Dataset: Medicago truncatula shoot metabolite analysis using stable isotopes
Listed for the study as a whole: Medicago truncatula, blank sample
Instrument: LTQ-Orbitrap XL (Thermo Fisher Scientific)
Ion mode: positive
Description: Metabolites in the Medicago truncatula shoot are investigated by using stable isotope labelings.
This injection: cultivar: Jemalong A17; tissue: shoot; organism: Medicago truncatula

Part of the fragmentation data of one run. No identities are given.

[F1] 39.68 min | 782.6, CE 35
# MAJOR (>10%)
598.7 721.7 722.4 723.5
# MINOR (<10%)
502.5 520.4 599.7

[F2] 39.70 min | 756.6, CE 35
# MAJOR (>10%)
599.4

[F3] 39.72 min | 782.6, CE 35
# MAJOR (>10%)
598.6 722.4 723.5
# MINOR (<10%)
502.4 520.5

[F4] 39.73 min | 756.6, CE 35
# MAJOR (>10%)
598.9 599.7

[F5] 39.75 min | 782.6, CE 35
# MAJOR (>10%)
598.5 722.5 723.4
# MINOR (<10%)
502.5 599.6 684.7 721.4 764.2

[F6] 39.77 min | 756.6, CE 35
# MAJOR (>10%)
599.5

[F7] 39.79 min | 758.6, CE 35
# MAJOR (>10%)
599.5 600.6
# MINOR (<10%)
601.6 711.3

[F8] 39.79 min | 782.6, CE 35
# MAJOR (>10%)
598.6 721.8 722.5 723.5
# MINOR (<10%)
502.5 520.4 599.5

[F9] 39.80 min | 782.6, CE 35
# MAJOR (>10%)
391.1 502.4 503.7 511.5 520.5 521.5 586.6 600.4 608.6 609.5 623.6 625.7 643.2 723.3 724.6 737.4 740.7 765.4

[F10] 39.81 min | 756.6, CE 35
# MAJOR (>10%)
598.8 599.5

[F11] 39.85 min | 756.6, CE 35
# MAJOR (>10%)
599.5

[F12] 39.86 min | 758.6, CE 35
# MAJOR (>10%)
599.6 600.6 601.5
# MINOR (<10%)
711.2

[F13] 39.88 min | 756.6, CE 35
# MAJOR (>10%)
598.9 599.6

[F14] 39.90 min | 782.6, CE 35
# MAJOR (>10%)
598.6 721.5 722.4 723.5
# MINOR (<10%)
502.5 520.4

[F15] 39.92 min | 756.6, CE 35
# MAJOR (>10%)
599.4

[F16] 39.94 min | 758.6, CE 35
# MAJOR (>10%)
599.5 600.5
# MINOR (<10%)
598.9 601.5 711.4

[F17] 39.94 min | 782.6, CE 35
# MAJOR (>10%)
502.6 520.2 598.5 721.9 722.5 723.5
# MINOR (<10%)
599.5

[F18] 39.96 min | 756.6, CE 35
# MAJOR (>10%)
599.6
# MINOR (<10%)
598.7

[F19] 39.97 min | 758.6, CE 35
# MAJOR (>10%)
599.6 600.5
# MINOR (<10%)
601.4

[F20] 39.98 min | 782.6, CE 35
# MAJOR (>10%)
502.6 598.6 722.4 723.4
# MINOR (<10%)
520.4 599.6

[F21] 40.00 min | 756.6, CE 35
# MAJOR (>10%)
598.9 599.5

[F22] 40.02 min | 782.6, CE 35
# MAJOR (>10%)
502.5 598.4 722.4 723.5
# MINOR (<10%)
520.4 599.5 701.4 736.5 764.5

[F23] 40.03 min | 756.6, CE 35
# MAJOR (>10%)
599.4

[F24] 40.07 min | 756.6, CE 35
# MAJOR (>10%)
598.9 599.5

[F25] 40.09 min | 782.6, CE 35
# MAJOR (>10%)
502.3 598.5 722.5 723.5
# MINOR (<10%)
520.5 597.5 599.5 721.5

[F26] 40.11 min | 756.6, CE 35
# MAJOR (>10%)
599.4

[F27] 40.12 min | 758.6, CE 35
# MAJOR (>10%)
599.5 600.5
# MINOR (<10%)
601.5

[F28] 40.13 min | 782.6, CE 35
# MAJOR (>10%)
502.5 598.6 721.7 722.5 723.5
# MINOR (<10%)
520.5 599.6

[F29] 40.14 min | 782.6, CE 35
# MAJOR (>10%)
502.5 503.4 520.0 521.4 599.6 695.6 723.2 724.4 765.7
# MINOR (<10%)
463.1 487.6 586.3 600.5 605.1 671.8 685.6 737.4 740.1

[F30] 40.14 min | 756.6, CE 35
# MAJOR (>10%)
599.4

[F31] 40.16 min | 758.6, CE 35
# MAJOR (>10%)
599.5 600.6 601.6
# MINOR (<10%)
712.7

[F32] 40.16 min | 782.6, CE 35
# MAJOR (>10%)
598.5 722.4 723.5
# MINOR (<10%)
502.5 520.4

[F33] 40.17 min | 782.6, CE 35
# MAJOR (>10%)
415.4 479.2 494.9 501.9 502.8 503.6 511.5 517.6 520.5 521.4 567.4 586.7 600.0 619.5 698.6 723.5 724.5 765.5

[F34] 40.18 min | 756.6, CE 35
# MAJOR (>10%)
599.4

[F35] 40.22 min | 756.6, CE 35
# MAJOR (>10%)
599.4

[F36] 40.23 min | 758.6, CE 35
# MAJOR (>10%)
599.5 600.5
# MINOR (<10%)
503.5 601.5 615.5 711.3

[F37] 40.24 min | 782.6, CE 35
# MAJOR (>10%)
598.6 721.6 722.5 723.4
# MINOR (<10%)
502.5 520.4 599.7

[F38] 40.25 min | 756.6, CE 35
# MAJOR (>10%)
599.4

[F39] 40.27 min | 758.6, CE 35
# MAJOR (>10%)
599.5 600.5 601.5
# MINOR (<10%)
712.8

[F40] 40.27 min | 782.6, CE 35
# MAJOR (>10%)
502.4 598.5 599.5 722.4 723.5
# MINOR (<10%)
520.4 721.4 764.2

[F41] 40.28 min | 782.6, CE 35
# MAJOR (>10%)
265.4 481.5 502.4 503.6 520.5 521.5 537.3 566.6 586.9 611.7 621.9 671.8 723.5 724.4 737.5 739.5 765.2 765.8

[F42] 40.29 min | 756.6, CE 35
# MAJOR (>10%)
599.5

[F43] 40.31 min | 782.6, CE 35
# MAJOR (>10%)
502.6 520.4 598.8 722.4 723.4
# MINOR (<10%)
501.9 585.7 597.8 599.6 721.3 745.9

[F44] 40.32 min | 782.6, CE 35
# MAJOR (>10%)
418.6 435.2 502.5 503.6 520.5 521.6 563.7 598.8 600.7 629.9 651.4 655.8 685.7 686.5 714.6 723.3 724.5 765.4

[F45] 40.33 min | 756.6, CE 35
# MAJOR (>10%)
599.5

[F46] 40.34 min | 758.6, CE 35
# MAJOR (>10%)
599.5 600.5 601.6

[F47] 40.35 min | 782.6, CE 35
# MAJOR (>10%)
502.5 520.1 722.4 723.5
# MINOR (<10%)
597.6 598.7 599.6 721.1 763.9

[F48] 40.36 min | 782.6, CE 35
# MAJOR (>10%)
445.1 502.5 520.6 521.5 584.8 586.8 599.0 599.9 611.6 671.8 698.3 702.4 723.4 724.4 727.7 760.9 765.2 774.3

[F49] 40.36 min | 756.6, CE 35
# MAJOR (>10%)
599.4

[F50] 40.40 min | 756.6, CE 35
# MAJOR (>10%)
598.8 599.6

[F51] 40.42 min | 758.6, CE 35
# MAJOR (>10%)
599.5 600.5
# MINOR (<10%)
601.5 712.5

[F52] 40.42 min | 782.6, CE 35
# MAJOR (>10%)
502.5 598.4 721.9 722.6 723.5
# MINOR (<10%)
520.3 576.5 599.5

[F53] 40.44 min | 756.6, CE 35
# MAJOR (>10%)
599.4

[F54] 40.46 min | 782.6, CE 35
# MAJOR (>10%)
520.4 598.6 721.9 722.5 723.5
# MINOR (<10%)
502.4 599.6

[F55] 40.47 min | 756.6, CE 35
# MAJOR (>10%)
599.4

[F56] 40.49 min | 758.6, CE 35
# MAJOR (>10%)
599.5 600.5
# MINOR (<10%)
601.5

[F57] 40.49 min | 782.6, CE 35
# MAJOR (>10%)
502.4 598.6 722.4 723.5
# MINOR (<10%)
520.4 721.5

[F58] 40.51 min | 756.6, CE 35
# MAJOR (>10%)
599.5

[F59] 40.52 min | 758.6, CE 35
# MAJOR (>10%)
599.5 600.5
# MINOR (<10%)
601.5

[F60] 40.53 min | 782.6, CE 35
# MAJOR (>10%)
502.6 598.5 721.5 722.4 723.5
# MINOR (<10%)
520.5 599.5

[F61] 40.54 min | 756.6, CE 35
# MAJOR (>10%)
599.4

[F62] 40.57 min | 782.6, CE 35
# MAJOR (>10%)
502.6 598.5 722.3 723.4
# MINOR (<10%)
520.5 599.6

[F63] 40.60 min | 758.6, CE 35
# MAJOR (>10%)
599.5 600.5 601.5
# MINOR (<10%)
711.3

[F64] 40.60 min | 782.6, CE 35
# MAJOR (>10%)
598.4 721.6 722.4 723.5
# MINOR (<10%)
502.5 520.5 599.5

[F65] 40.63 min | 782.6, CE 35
# MAJOR (>10%)
502.4 598.5 721.3 722.4 723.4
# MINOR (<10%)
520.4 599.6

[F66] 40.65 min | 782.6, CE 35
# MAJOR (>10%)
407.0 468.3 502.3 503.5 520.3 521.4 586.5 595.2 600.8 695.4 697.1 702.8 723.6 724.5 737.3 738.5 747.5 765.4

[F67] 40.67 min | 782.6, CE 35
# MAJOR (>10%)
502.3 598.7 721.8 722.4 723.4
# MINOR (<10%)
520.4 599.6

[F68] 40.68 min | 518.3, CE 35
# MAJOR (>10%)
184.1 500.4

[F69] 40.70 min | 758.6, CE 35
# MAJOR (>10%)
599.5 600.6
# MINOR (<10%)
601.6

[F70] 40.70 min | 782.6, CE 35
# MAJOR (>10%)
502.6 598.6 721.8 722.5 723.3
# MINOR (<10%)
520.4 599.5

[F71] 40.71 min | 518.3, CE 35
# MAJOR (>10%)
184.1 500.4

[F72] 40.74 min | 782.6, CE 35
# MAJOR (>10%)
502.4 598.6 599.6 721.8 722.5 723.6
# MINOR (<10%)
520.4

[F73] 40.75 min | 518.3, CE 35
# MAJOR (>10%)
184.1 500.4

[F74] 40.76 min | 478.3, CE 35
# MAJOR (>10%)
337.3
# MINOR (<10%)
460.2
